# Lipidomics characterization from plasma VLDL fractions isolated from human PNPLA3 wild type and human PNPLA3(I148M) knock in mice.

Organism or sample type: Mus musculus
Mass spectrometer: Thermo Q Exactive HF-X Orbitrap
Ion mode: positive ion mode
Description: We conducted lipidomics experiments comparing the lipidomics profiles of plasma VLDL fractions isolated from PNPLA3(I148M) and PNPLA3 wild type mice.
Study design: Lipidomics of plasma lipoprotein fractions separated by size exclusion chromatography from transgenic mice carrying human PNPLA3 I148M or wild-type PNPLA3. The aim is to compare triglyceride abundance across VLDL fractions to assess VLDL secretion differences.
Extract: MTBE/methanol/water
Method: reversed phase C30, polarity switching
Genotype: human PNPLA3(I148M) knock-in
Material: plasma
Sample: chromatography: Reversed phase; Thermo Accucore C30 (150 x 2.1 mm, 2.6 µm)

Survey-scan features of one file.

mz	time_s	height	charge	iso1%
744.6742	1452	2.4e5	-	-
686.4397	1452	1.9e5	-	-
278.1601	1452	1.9e5	-	-
278.2689	1452	1.7e5	-	-
339.2138	1452	1.7e5	-	-
381.3404	1452	1.5e5	-	-
264.1810	1452	1.4e5	-	-
270.1558	1452	1.3e5	-	-
295.2127	1452	2.3e5	-	-
476.3067	1452	1.3e5	-	-
275.1465	1453	1.8e5	-	-
321.2643	1453	1.7e5	-	-
496.3848	1453	1.4e5	-	-
743.6780	1454	2.1e5	-	-
305.1573	1454	1.6e5	-	-
293.1970	1454	1.6e5	-	-
321.1667	1454	1.5e5	-	-
225.1603	1454	1.2e5	-	-
214.1801	1455	1.8e5	-	-
1100.0933	1455	1.6e5	-	-
322.2718	1455	1.6e5	-	-
272.1857	1455	1.5e5	-	-
224.9395	1456	1.9e5	-	-
263.1865	1456	1.7e5	-	-
365.1550	1456	1.7e5	-	-
320.1461	1456	1.6e5	-	-
210.1043	1456	1.5e5	-	-
281.2335	1456	1.5e5	-	-
235.1915	1456	1.5e5	-	-
561.5721	1456	1.3e5	-	-
235.1300	1457	1.8e5	-	-
969.8897	1457	1.3e5	-	-
242.1247	1457	1.1e5	-	-
280.2573	1458	1.4e5	-	-
815.7170	1459	1.9e5	-	-
311.2557	1459	1.9e5	-	-
286.2376	1459	1.9e5	-	-
859.7620	1459	1.7e5	-	-
216.1457	1459	1.6e5	-	-
216.1594	1459	1.6e5	-	-
549.4818	1459	1.6e5	-	-
600.4685	1459	1.4e5	-	-
830.7103	1459	2.0e5	-	-
329.1570	1459	1.8e5	-	-
270.1558	1459	1.6e5	-	-
252.1450	1459	1.5e5	-	-
367.1709	1460	1.4e5	-	-
205.0748	1460	1.4e5	-	-
266.1728	1461	3.4e5	-	-
791.6897	1461	1.9e5	-	-
668.6178	1461	1.8e5	-	-
278.1601	1461	1.6e5	-	-
1044.0316	1461	1.5e5	-	-
281.1723	1461	1.5e5	-	-
551.2408	1462	3.3e5	-	-
937.0053	1462	2.5e5	-	-
440.3137	1462	1.6e5	-	-
1098.0891	1464	3.9e5	-	-
335.9782	1465	1.7e5	-	-
217.1197	1466	1.6e5	-	-
469.3933	1466	1.9e5	-	-
563.5341	1466	1.7e5	-	-
337.1045	1467	3.4e5	-	-
453.3976	1467	1.8e5	-	-
743.6784	1467	1.5e5	-	-
263.0815	1468	2.3e5	-	-
304.1211	1468	2.1e5	-	-
263.1115	1468	1.6e5	-	-
815.7176	1468	1.4e5	-	-
1183.1859	1468	1.4e5	-	-
706.6422	1468	1.3e5	-	-
457.2772	1469	2.3e5	-	-
308.2432	1469	2.2e5	-	-
408.3322	1469	1.9e5	-	-
209.1648	1469	1.5e5	-	-
311.2078	1469	1.5e5	-	-
414.2696	1469	1.4e5	-	-
321.2639	1469	1.4e5	-	-
265.1269	1470	2.7e5	-	-
341.1568	1470	2.1e5	-	-
252.1085	1470	2.0e5	-	-
213.1710	1470	1.7e5	-	-
273.1309	1470	1.6e5	-	-
571.4614	1470	1.4e5	-	-
294.1551	1471	2.5e5	-	-
332.1489	1471	2.0e5	-	-
224.1500	1471	1.8e5	-	-
228.1455	1472	1.6e5	-	-
689.6442	1472	1.5e5	-	-
393.2976	1472	1.3e5	-	-
266.1474	1473	2.0e5	-	-
452.3581	1473	1.9e5	-	-
1072.0631	1473	1.7e5	-	-
365.1549	1473	1.7e5	-	-
524.3674	1473	1.6e5	-	-
440.3138	1473	1.5e5	-	-
309.1669	1473	1.4e5	-	-
230.1750	1473	1.4e5	-	-
227.1866	1473	2.7e5	-	-
1154.1527	1473	2.6e5	-	-
